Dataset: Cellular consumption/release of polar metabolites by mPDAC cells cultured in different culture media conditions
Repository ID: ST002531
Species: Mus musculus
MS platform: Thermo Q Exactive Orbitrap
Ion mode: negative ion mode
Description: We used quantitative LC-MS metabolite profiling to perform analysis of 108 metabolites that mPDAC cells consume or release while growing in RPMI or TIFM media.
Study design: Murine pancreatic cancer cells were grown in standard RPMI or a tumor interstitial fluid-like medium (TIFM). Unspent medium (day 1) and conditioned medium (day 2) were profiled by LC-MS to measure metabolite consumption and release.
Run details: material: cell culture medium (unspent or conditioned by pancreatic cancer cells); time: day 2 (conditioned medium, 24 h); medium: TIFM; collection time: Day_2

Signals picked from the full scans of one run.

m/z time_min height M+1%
151.047 7.87 2.9e4 -
463.206 7.87 2.6e4 -
200.097 7.87 2.5e4 -
104.004 7.87 2.5e4 -
276.534 7.89 3.1e4 -
358.883 7.89 3.1e4 -
289.108 7.89 2.8e4 -
152.997 7.91 7.6e4 -
120.050 7.91 3.8e4 -
398.876 7.91 2.9e4 -
326.964 7.91 2.9e4 -
305.032 7.91 2.7e4 -
282.087 7.93 7.7e4 -
166.959 7.93 6.4e4 -
134.974 7.93 4.0e4 -
333.137 7.93 3.6e4 -
156.945 7.93 2.1e4 -
204.915 7.93 2.0e4 -
355.069 7.95 4.8e4 -
162.962 7.95 4.3e4 -
81.046 7.95 2.4e4 -
209.936 7.95 2.0e4 -
191.021 7.97 1.7e5 -
288.023 7.97 1.2e5 -
293.041 7.97 3.9e4 -
94.972 7.97 3.7e4 -
283.080 7.97 3.0e4 -
156.007 7.97 2.3e4 -
210.046 7.97 2.2e4 -
76.971 7.99 2.3e5 -
301.128 7.99 1.0e5 -
137.992 7.99 2.5e4 -
116.960 7.99 2.5e4 -
416.010 8.01 1.2e5 -
94.985 8.01 7.1e4 -
276.014 8.01 6.1e4 -
415.013 8.01 3.3e4 -
308.114 8.01 2.7e4 -
157.125 8.01 2.6e4 -
118.070 8.03 7.8e4 -
468.257 8.03 3.6e4 -
294.024 8.03 3.3e4 -
339.203 8.03 2.5e4 -
276.160 8.05 1.6e5 -
285.123 8.05 1.2e5 -
187.110 8.05 6.9e4 -
495.118 8.05 6.4e4 -
398.133 8.05 4.8e4 -
423.924 8.07 6.8e4 -
290.140 8.07 5.7e4 -
152.004 8.07 5.3e4 -
157.052 8.07 4.7e4 -
143.109 8.07 3.8e4 -
122.977 8.09 6.9e4 -
311.171 8.09 6.5e4 -
74.023 8.09 4.3e4 -
105.003 8.09 4.1e4 -
187.063 8.09 3.9e4 -
238.004 8.11 2.3e5 -
164.075 8.11 2.0e5 -
156.101 8.11 1.3e5 -
77.015 8.11 8.4e4 -
115.016 8.11 6.6e4 -
147.031 8.11 6.5e4 -
502.107 8.11 6.0e4 -
469.734 8.11 5.3e4 -
135.041 8.11 4.6e4 -
287.174 8.11 4.5e4 -
436.951 8.11 4.4e4 -
109.240 8.11 3.8e4 -
136.053 8.13 1.8e5 -
424.130 8.13 1.8e5 -
261.053 8.13 1.3e5 -
140.073 8.13 1.1e5 -
321.209 8.13 9.5e4 -
484.231 8.13 8.4e4 -
154.073 8.13 8.3e4 -
183.969 8.13 8.3e4 -
262.051 8.13 7.9e4 -
294.404 8.13 6.5e4 -
340.968 8.13 5.9e4 -
586.757 8.13 5.8e4 -
215.094 8.13 5.6e4 -
197.527 8.13 5.4e4 -
115.976 8.13 4.9e4 -
91.949 8.13 4.5e4 -
320.559 8.13 4.0e4 -
201.079 8.13 3.9e4 -
173.091 8.13 3.6e4 -
75.477 8.13 3.4e4 -
230.988 8.15 2.2e5 -
240.062 8.15 2.1e5 -
74.024 8.15 2.1e5 -
477.241 8.15 1.3e5 -
282.036 8.15 1.2e5 -
312.163 8.15 1.1e5 -
96.010 8.15 9.8e4 -
91.950 8.15 9.0e4 -
159.536 8.15 8.5e4 -
423.940 8.15 8.1e4 -
163.114 8.15 7.2e4 -
206.213 8.15 6.2e4 -
261.017 8.15 6.1e4 -
301.904 8.15 5.9e4 -
167.019 8.15 5.7e4 -
137.976 8.15 5.6e4 -
138.023 8.15 5.6e4 -
115.603 8.15 5.6e4 -
85.201 8.15 5.5e4 -
80.040 8.15 5.3e4 -
98.810 8.15 5.3e4 -
221.008 8.15 5.2e4 -
262.058 8.15 5.2e4 -
165.602 8.15 5.1e4 -
384.524 8.15 5.0e4 -
260.891 8.15 5.0e4 -
357.131 8.15 4.9e4 -
216.294 8.15 4.7e4 -
76.040 8.15 4.7e4 -
121.884 8.15 4.5e4 -
395.752 8.15 4.4e4 -
144.137 8.15 4.3e4 -
108.137 8.15 4.1e4 -
74.213 8.15 4.1e4 -
96.133 8.15 4.1e4 -
113.226 8.15 3.9e4 -
98.788 8.15 3.9e4 -
71.795 8.15 3.8e4 -
74.235 8.15 3.7e4 -
425.126 8.17 2.5e5 -
80.289 8.17 2.1e5 -
118.042 8.17 1.9e5 -
159.477 8.17 1.8e5 -
423.965 8.17 1.5e5 -
637.902 8.17 1.5e5 -
668.083 8.17 1.0e5 -
335.149 8.17 8.2e4 -
272.097 8.17 8.2e4 -
318.149 8.17 7.5e4 -
168.752 8.17 6.9e4 -
350.364 8.17 6.8e4 -
216.296 8.17 6.7e4 -
261.086 8.17 6.6e4 -
188.418 8.17 6.5e4 -
345.182 8.17 6.3e4 -
85.199 8.17 6.2e4 -
138.972 8.17 6.1e4 -
89.044 8.17 5.9e4 -
74.215 8.17 5.8e4 -
798.490 8.17 5.5e4 -
85.176 8.17 5.5e4 -
232.614 8.17 5.4e4 -
665.295 8.17 5.4e4 -
149.317 8.17 5.4e4 -
98.784 8.17 4.9e4 -
146.693 8.17 4.9e4 -
211.733 8.17 4.7e4 -
109.795 8.17 4.7e4 -
115.972 8.17 4.6e4 -
638.233 8.17 4.5e4 -
74.233 8.17 4.3e4 -
86.409 8.17 4.2e4 -
206.126 8.17 3.7e4 -
91.041 8.17 3.5e4 -
255.235 8.19 2.1e5 -
154.064 8.19 1.6e5 -
359.137 8.19 1.2e5 -
343.134 8.19 1.2e5 -
188.095 8.19 1.1e5 -
398.134 8.19 8.5e4 -
334.987 8.19 8.4e4 -
159.418 8.19 8.1e4 -
189.099 8.19 7.6e4 -
350.359 8.19 6.5e4 -
250.852 8.19 6.1e4 -
136.086 8.19 6.0e4 -
294.399 8.19 6.0e4 -
271.339 8.19 5.9e4 -
162.540 8.19 5.8e4 -
118.994 8.19 5.8e4 -
261.025 8.19 5.7e4 -
119.313 8.19 5.6e4 -
184.704 8.19 5.0e4 -
99.419 8.19 4.8e4 -
74.843 8.19 4.8e4 -
201.636 8.19 4.5e4 -
94.774 8.19 4.3e4 -
90.447 8.19 4.2e4 -
97.989 8.19 4.1e4 -
130.846 8.19 4.0e4 -
85.197 8.19 4.0e4 -
104.414 8.19 3.9e4 -
138.430 8.19 3.9e4 -
98.816 8.19 3.6e4 -
103.898 8.19 3.3e4 -
70.628 8.19 2.9e4 -
218.054 8.21 2.6e5 -
198.036 8.21 1.5e5 -
123.049 8.21 1.4e5 -
191.053 8.21 1.2e5 -
